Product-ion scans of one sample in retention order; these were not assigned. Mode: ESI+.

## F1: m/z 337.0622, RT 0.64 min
#m/z (Th), Height
132.003, 0.10
138.053, 0.05
175.046, 0.05
203.077, 0.11
204.025, 0.21
221.088, 0.04
233.051, 0.04
247.067, 0.06
279.057, 0.13
337.062, 1.00

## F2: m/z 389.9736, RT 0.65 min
#m/z (Th), Height
132.003, 0.30
146.019, 0.25
204.942, 0.13
253.025, 0.12
273.963, 0.35
279.004, 0.25
291.973, 0.55
301.994, 0.40
345.984, 1.00
389.974, 0.38

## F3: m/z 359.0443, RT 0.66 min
#m/z (Th), Height
62.982, 0.06
132.003, 0.05
199.991, 0.13
204.025, 0.12
255.033, 0.06
257.049, 0.05
269.049, 0.43
287.059, 0.11
301.039, 0.09
359.044, 1.00

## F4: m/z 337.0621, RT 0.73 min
#m/z (Th), Height
132.003, 0.12
138.053, 0.06
175.045, 0.06
203.077, 0.11
204.025, 0.22
217.056, 0.04
221.088, 0.05
247.067, 0.05
279.057, 0.13
337.062, 1.00

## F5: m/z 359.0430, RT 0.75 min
#m/z (Th), Height
62.982, 0.05
132.004, 0.04
199.991, 0.14
204.025, 0.09
255.033, 0.06
257.049, 0.05
269.049, 0.36
287.060, 0.10
301.040, 0.08
359.044, 1.00

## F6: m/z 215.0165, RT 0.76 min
#m/z (Th), Height
80.948, 0.07
98.919, 0.08
109.066, 0.05
127.112, 0.07
132.890, 0.11
136.073, 0.06
137.077, 0.05
150.901, 0.06
174.013, 0.06
215.017, 1.00

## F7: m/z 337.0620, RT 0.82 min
#m/z (Th), Height
132.003, 0.10
138.053, 0.04
175.046, 0.05
203.077, 0.10
204.025, 0.21
221.088, 0.05
233.051, 0.04
247.067, 0.06
279.057, 0.13
337.062, 1.00

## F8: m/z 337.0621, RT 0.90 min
#m/z (Th), Height
132.003, 0.09
138.053, 0.06
175.046, 0.06
203.077, 0.09
204.025, 0.23
217.057, 0.05
247.067, 0.04
279.057, 0.14
317.057, 0.06
337.062, 1.00

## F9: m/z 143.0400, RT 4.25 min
#m/z (Th), Height
56.965, 0.10
70.013, 0.21
79.018, 1.00
88.023, 0.56
120.024, 0.11

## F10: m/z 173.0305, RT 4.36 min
#m/z (Th), Height
99.003, 0.08
122.019, 0.51
132.004, 0.34
150.014, 1.00

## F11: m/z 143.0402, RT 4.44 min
#m/z (Th), Height
56.965, 0.10
70.013, 0.22
79.018, 1.00
88.023, 0.53
120.024, 0.09

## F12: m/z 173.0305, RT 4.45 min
#m/z (Th), Height
99.003, 0.09
122.019, 0.55
132.004, 0.36
150.014, 1.00

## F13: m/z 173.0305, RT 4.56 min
#m/z (Th), Height
99.003, 0.09
109.101, 0.06
122.019, 0.53
132.004, 0.36
150.014, 1.00

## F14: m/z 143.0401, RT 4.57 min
#m/z (Th), Height
56.965, 0.10
70.013, 0.23
79.018, 1.00
88.023, 0.52
120.024, 0.09

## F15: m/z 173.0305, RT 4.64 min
#m/z (Th), Height
99.003, 0.09
122.019, 0.54
132.004, 0.35
150.014, 1.00

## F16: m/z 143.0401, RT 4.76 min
#m/z (Th), Height
56.965, 0.11
70.013, 0.23
79.018, 1.00
88.023, 0.51
120.024, 0.08

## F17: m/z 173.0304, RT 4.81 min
#m/z (Th), Height
99.003, 0.09
122.019, 0.55
132.004, 0.35
150.014, 1.00

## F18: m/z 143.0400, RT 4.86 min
#m/z (Th), Height
56.965, 0.10
70.013, 0.24
79.018, 1.00
88.023, 0.51
120.024, 0.07

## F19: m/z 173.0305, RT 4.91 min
#m/z (Th), Height
99.003, 0.10
122.019, 0.54
132.004, 0.33
150.014, 1.00

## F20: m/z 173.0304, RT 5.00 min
#m/z (Th), Height
99.003, 0.09
122.019, 0.50
132.004, 0.32
150.014, 1.00

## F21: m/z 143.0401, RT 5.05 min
#m/z (Th), Height
56.965, 0.09
70.013, 0.22
79.018, 1.00
88.023, 0.50
120.024, 0.08

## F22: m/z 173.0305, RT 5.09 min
#m/z (Th), Height
99.003, 0.08
122.019, 0.54
132.004, 0.34
150.014, 1.00

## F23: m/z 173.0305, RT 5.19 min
#m/z (Th), Height
99.003, 0.08
122.019, 0.51
132.004, 0.31
150.014, 1.00

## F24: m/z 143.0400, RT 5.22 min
#m/z (Th), Height
56.965, 0.11
70.013, 0.24
79.018, 1.00
88.023, 0.51
120.024, 0.07

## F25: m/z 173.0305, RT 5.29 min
#m/z (Th), Height
99.003, 0.10
122.019, 0.52
132.004, 0.33
150.014, 1.00

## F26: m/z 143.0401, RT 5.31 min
#m/z (Th), Height
56.965, 0.11
70.013, 0.23
79.018, 1.00
88.023, 0.47
120.024, 0.06

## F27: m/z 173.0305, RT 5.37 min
#m/z (Th), Height
99.003, 0.09
122.019, 0.56
132.004, 0.34
150.014, 1.00

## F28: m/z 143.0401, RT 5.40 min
#m/z (Th), Height
56.965, 0.10
70.013, 0.23
79.018, 1.00
88.023, 0.46
120.024, 0.06

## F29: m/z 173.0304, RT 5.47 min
#m/z (Th), Height
99.003, 0.09
122.019, 0.52
132.004, 0.35
150.014, 1.00

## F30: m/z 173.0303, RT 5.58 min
#m/z (Th), Height
99.003, 0.09
122.019, 0.50
132.004, 0.34
150.014, 1.00

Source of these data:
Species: Mus musculus
MS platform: Q Exactive
Preparation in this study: Microflow LC on a Q Exactive.
Study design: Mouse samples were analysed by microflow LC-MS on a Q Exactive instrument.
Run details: method: microflow LC, Q Exactive
Title: 07192021 samples QE data
Keywords: mouse
